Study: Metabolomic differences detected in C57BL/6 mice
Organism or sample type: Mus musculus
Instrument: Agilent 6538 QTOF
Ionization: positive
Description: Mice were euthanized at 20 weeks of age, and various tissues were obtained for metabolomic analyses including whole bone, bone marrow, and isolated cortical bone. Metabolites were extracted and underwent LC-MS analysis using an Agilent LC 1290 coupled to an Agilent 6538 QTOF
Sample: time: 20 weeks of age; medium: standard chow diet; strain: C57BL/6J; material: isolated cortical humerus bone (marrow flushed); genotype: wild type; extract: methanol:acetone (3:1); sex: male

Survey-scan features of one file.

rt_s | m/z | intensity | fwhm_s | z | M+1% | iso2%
133 | 463.274 | 2.3e4 | 11 | 2 | 52 | -
133 | 454.283 | 1.0e4 | 14 | - | - | -
134 | 214.136 | 7.8e5 | 23 | - | - | -
134 | 889.538 | 3.3e5 | 12 | 1 | 48 | 14
134 | 456.264 | 1.9e5 | 12 | 2 | 48 | -
134 | 203.046 | 3.5e4 | 14 | - | - | -
134 | 284.179 | 2.7e4 | 19 | 1 | 15 | -
134 | 116.106 | 2.5e4 | 14 | - | - | -
134 | 438.187 | 9.9e3 | 27 | - | - | -
134 | 160.127 | 8.6e3 | 42 | - | - | -
137 | 305.154 | 1.4e6 | 16 | 1 | 13 | 2
137 | 102.088 | 6.2e4 | 34 | - | - | -
137 | 120.101 | 5.2e4 | 33 | - | - | -
137 | 345.145 | 1.5e4 | 14 | 1 | 17 | -
137 | 841.536 | 8.5e3 | 8 | 1 | 49 | 18
138 | 517.218 | 2.1e4 | 15 | 1 | 24 | -
138 | 529.294 | 8.8e3 | 22 | 2 | 54 | -
139 | 137.106 | 2.7e4 | 41 | - | - | -
139 | 233.061 | 9.8e3 | 18 | - | - | -
142 | 977.593 | 3.7e4 | 25 | 1 | 58 | 18
143 | 485.282 | 3.6e4 | 12 | 2 | 51 | -
143 | 495.231 | 2.2e4 | 18 | 1 | 22 | -
143 | 947.577 | 2.0e4 | 16 | 1 | 55 | -
143 | 530.231 | 1.9e4 | 15 | 1 | 44 | -
143 | 327.197 | 1.4e4 | 16 | - | - | -
145 | 478.275 | 2.0e5 | 14 | 2 | 54 | -
145 | 933.562 | 1.3e5 | 26 | 1 | 50 | 16
145 | 351.180 | 2.7e4 | 16 | 1 | 13 | -
145 | 532.877 | 8.5e3 | 23 | - | - | -
146 | 475.799 | 1.3e4 | 31 | - | - | -
146 | 175.952 | 9.9e3 | 23 | - | - | -
146 | 413.891 | 8.4e3 | 11 | - | - | -
146 | 617.850 | 8.3e3 | 20 | - | - | -
147 | 107.965 | 8.5e4 | 23 | - | - | -
147 | 243.936 | 5.0e4 | 26 | - | - | -
147 | 260.925 | 1.1e4 | 19 | - | - | -
147 | 549.861 | 1.0e4 | 14 | - | - | -
147 | 481.879 | 9.8e3 | 12 | - | - | -
149 | 349.176 | 1.1e6 | 14 | - | - | -
149 | 350.184 | 1.6e5 | 15 | - | - | -
149 | 454.276 | 1.1e4 | 15 | 2 | 38 | -
149 | 464.885 | 1.0e4 | 23 | - | - | -
150 | 324.241 | 3.4e5 | 26 | 1 | 24 | 3
150 | 365.153 | 4.5e4 | 11 | 1 | 15 | 9
150 | 312.322 | 1.0e4 | 26 | - | - | -
150 | 600.860 | 9.1e3 | 25 | - | - | -
152 | 123.088 | 6.0e5 | 63 | - | - | -
152 | 539.262 | 1.2e4 | 25 | - | - | -
152 | 284.290 | 1.1e4 | 34 | 1 | 27 | -
153 | 212.140 | 1.3e4 | 82 | - | - | -
154 | 296.205 | 7.1e4 | 26 | 1 | 24 | -
154 | 116.102 | 2.8e4 | 52 | - | - | -
154 | 529.310 | 1.9e4 | 23 | 2 | 49 | -
154 | 258.275 | 1.5e4 | 23 | 1 | 22 | -
154 | 447.894 | 1.0e4 | 18 | - | - | -
156 | 226.948 | 6.7e4 | 25 | 1 | 4 | -
156 | 507.300 | 3.2e4 | 14 | 2 | 58 | -
156 | 158.959 | 2.2e4 | 37 | - | - | -
156 | 416.278 | 1.5e4 | 12 | 1 | 31 | -
156 | 430.908 | 1.0e4 | 11 | - | - | -
156 | 515.282 | 8.5e3 | 11 | - | - | -
157 | 372.238 | 2.7e5 | 23 | 1 | 25 | 4
157 | 500.290 | 1.7e5 | 23 | 2 | 55 | -
157 | 344.209 | 7.9e4 | 25 | 1 | 31 | 5
157 | 522.300 | 7.4e4 | 23 | 2 | 59 | -
157 | 234.976 | 1.7e4 | 14 | - | - | -
157 | 993.566 | 1.2e4 | 10 | 1 | 59 | 25
157 | 212.997 | 9.6e3 | 18 | - | - | -
157 | 226.152 | 8.8e3 | 72 | - | - | -
157 | 362.924 | 8.4e3 | 8 | - | - | -
157 | 242.922 | 8.3e3 | 12 | - | - | -
158 | 358.222 | 2.2e5 | 23 | 1 | 27 | 4
158 | 508.280 | 4.8e4 | 10 | 2 | 51 | -
158 | 230.245 | 4.4e4 | 23 | 1 | 14 | -
158 | 497.812 | 2.7e4 | 10 | 2 | 76 | -
158 | 330.192 | 1.8e4 | 20 | 1 | 25 | -
158 | 509.276 | 1.2e4 | 12 | - | - | -
161 | 104.104 | 1.9e6 | 22 | 1 | 5 | -
161 | 393.206 | 9.3e5 | 15 | 1 | 18 | 3
161 | 409.178 | 2.3e5 | 12 | 1 | 18 | 9
161 | 388.249 | 2.9e4 | 14 | 1 | 24 | -
161 | 316.980 | 2.7e4 | 10 | 1 | 10 | -
161 | 371.219 | 1.6e4 | 12 | - | - | -
161 | 476.292 | 1.6e4 | 22 | 2 | 48 | -
161 | 340.355 | 1.1e4 | 7 | - | - | -
161 | 208.152 | 9.6e3 | 15 | - | - | -
162 | 181.007 | 1.8e5 | 22 | - | - | -
162 | 202.987 | 8.6e4 | 23 | 1 | 7 | -
162 | 449.021 | 1.4e4 | 25 | 1 | 22 | -
162 | 407.014 | 1.2e4 | 11 | - | - | -
162 | 338.958 | 1.0e4 | 8 | - | - | -
164 | 313.048 | 6.9e4 | 22 | 1 | 13 | -
167 | 182.009 | 1.1e4 | 22 | - | - | -
168 | 537.301 | 1.2e4 | 12 | 2 | 51 | -
169 | 137.041 | 5.6e5 | 20 | - | - | -
169 | 119.032 | 3.2e4 | 19 | - | - | -
169 | 110.031 | 3.1e4 | 22 | - | - | -
169 | 140.103 | 1.4e4 | 14 | - | - | -
169 | 427.105 | 8.6e3 | 15 | 1 | 25 | -
171 | 159.025 | 1.3e5 | 15 | 1 | 7 | -
171 | 291.062 | 1.1e5 | 18 | 1 | 14 | -
171 | 530.287 | 4.9e4 | 12 | 2 | 58 | -
171 | 196.982 | 3.3e4 | 19 | 1 | 8 | 8
171 | 519.823 | 2.0e4 | 20 | 2 | 65 | -
171 | 538.277 | 2.0e4 | 8 | 2 | 45 | -
171 | 329.018 | 1.7e4 | 23 | 1 | 15 | 11
171 | 377.146 | 1.6e4 | 10 | - | - | -
171 | 307.041 | 1.4e4 | 12 | 1 | 14 | -
171 | 152.115 | 1.2e4 | 91 | - | - | -
171 | 527.815 | 1.1e4 | 8 | 2 | 64 | -
171 | 212.951 | 9.7e3 | 11 | - | - | -
171 | 1037.587 | 9.5e3 | 10 | 1 | 61 | 34
171 | 583.285 | 8.7e3 | 26 | - | - | -
171 | 1021.617 | 8.3e3 | 25 | 1 | 57 | 24
172 | 453.201 | 5.3e5 | 12 | 1 | 21 | 10
172 | 432.274 | 7.6e4 | 12 | 1 | 21 | 5
172 | 120.097 | 3.4e4 | 15 | - | - | -
172 | 218.962 | 1.8e4 | 25 | - | - | -
172 | 415.250 | 1.8e4 | 10 | 1 | 25 | -
172 | 478.313 | 1.5e4 | 25 | - | - | -
172 | 312.199 | 1.0e4 | 50 | - | - | -
173 | 125.087 | 6.3e4 | 93 | 1 | 6 | -
173 | 460.307 | 1.2e4 | 12 | 1 | 32 | -
173 | 139.100 | 9.8e3 | 12 | - | - | -
173 | 166.128 | 9.1e3 | 97 | - | - | -
173 | 340.355 | 8.7e3 | 8 | - | - | -
175 | 437.227 | 8.8e5 | 12 | 1 | 19 | 4
175 | 205.063 | 5.4e5 | 37 | 1 | 7 | 2
175 | 138.101 | 9.2e4 | 84 | - | - | -
176 | 319.132 | 3.4e4 | 18 | 1 | 18 | -
176 | 221.035 | 1.3e4 | 44 | - | - | -
177 | 340.349 | 8.4e3 | 8 | - | - | -
180 | 124.082 | 7.7e5 | 12 | - | - | -
180 | 559.312 | 1.1e4 | 20 | 2 | 62 | -
180 | 139.104 | 8.9e3 | 15 | - | - | -
182 | 244.072 | 2.9e4 | 19 | 1 | 11 | -
182 | 357.143 | 1.6e4 | 7 | - | - | -
182 | 508.280 | 1.6e4 | 5 | - | - | -
182 | 371.159 | 1.4e4 | 8 | - | - | -
182 | 551.322 | 1.1e4 | 26 | 2 | 64 | -
183 | 560.292 | 9.9e3 | 23 | 2 | 71 | -
184 | 544.313 | 4.0e4 | 20 | 2 | 60 | -
184 | 552.302 | 3.8e4 | 20 | 2 | 57 | -
184 | 476.299 | 3.7e4 | 12 | 1 | 26 | -
184 | 221.040 | 1.3e4 | 12 | - | - | -
184 | 504.328 | 9.6e3 | 14 | 1 | 37 | -
187 | 481.253 | 7.6e5 | 14 | 1 | 21 | 5
187 | 363.155 | 7.9e4 | 19 | 1 | 15 | 5
187 | 379.127 | 1.7e4 | 18 | - | - | -
187 | 520.315 | 1.3e4 | 15 | 2 | 47 | -
187 | 528.302 | 1.1e4 | 18 | 2 | 42 | -
188 | 497.230 | 4.6e5 | 14 | 1 | 22 | 11
188 | 549.241 | 1.3e4 | 12 | - | - | -
190 | 130.155 | 8.3e3 | 69 | - | - | -
191 | 542.327 | 1.0e4 | 5 | - | - | -
195 | 437.183 | 1.2e4 | 20 | - | - | -
195 | 581.321 | 9.3e3 | 20 | - | - | -
198 | 407.182 | 8.7e4 | 19 | 1 | 18 | 5
198 | 574.315 | 2.2e4 | 19 | 2 | 66 | -
199 | 227.048 | 1.4e5 | 40 | 1 | 8 | -
199 | 423.154 | 2.2e4 | 18 | - | - | -
199 | 520.323 | 1.8e4 | 12 | - | - | -
201 | 542.254 | 7.6e4 | 12 | 1 | 52 | -
201 | 295.033 | 2.5e4 | 33 | 1 | 10 | -
201 | 363.016 | 2.4e4 | 25 | - | - | -
201 | 550.318 | 1.1e4 | 19 | 2 | 56 | -
201 | 596.325 | 9.7e3 | 16 | 2 | 70 | -
201 | 498.992 | 8.6e3 | 29 | 1 | 16 | -
202 | 526.282 | 1.4e5 | 12 | 1 | 21 | -
202 | 242.922 | 1.8e4 | 14 | - | - | -
202 | 593.272 | 1.7e4 | 10 | 1 | 30 | -
203 | 525.285 | 5.6e5 | 14 | - | - | -
203 | 541.259 | 3.3e5 | 12 | 1 | 22 | 12
203 | 103.952 | 1.8e5 | 33 | 1 | 3 | 49
203 | 172.130 | 9.2e3 | 25 | - | - | -
203 | 431.010 | 8.3e3 | 15 | - | - | -
205 | 138.101 | 6.4e4 | 8 | - | - | -
206 | 544.816 | 2.5e4 | 19 | - | - | -
206 | 158.959 | 1.5e4 | 14 | - | - | -
206 | 152.055 | 1.3e4 | 7 | - | - | -
207 | 566.325 | 2.1e4 | 11 | 2 | 81 | -
207 | 452.210 | 1.2e4 | 12 | - | - | -
207 | 328.059 | 9.3e3 | 8 | - | - | -
209 | 451.212 | 5.6e4 | 10 | - | - | -
209 | 150.123 | 3.4e4 | 16 | 1 | 14 | -
209 | 148.110 | 1.7e4 | 29 | 1 | 15 | -
209 | 162.123 | 1.5e4 | 20 | 1 | 14 | -
209 | 588.343 | 1.1e4 | 15 | 2 | 73 | -
209 | 564.341 | 9.3e3 | 10 | 2 | 57 | -
210 | 102.127 | 8.6e4 | 10 | 1 | 7 | -
210 | 116.102 | 5.4e4 | 18 | - | - | -
210 | 108.077 | 3.7e4 | 20 | 1 | 10 | -
210 | 216.918 | 3.0e4 | 5 | - | - | -
210 | 218.915 | 9.4e3 | 5 | - | - | -
210 | 132.099 | 8.3e3 | 8 | - | - | -
212 | 214.136 | 1.3e6 | 7 | 1 | 10 | 1
212 | 192.155 | 1.2e6 | 11 | 1 | 10 | 1
212 | 174.143 | 5.6e5 | 11 | - | - | -
212 | 156.135 | 8.3e4 | 11 | - | - | -
212 | 136.110 | 6.4e4 | 78 | - | - | -
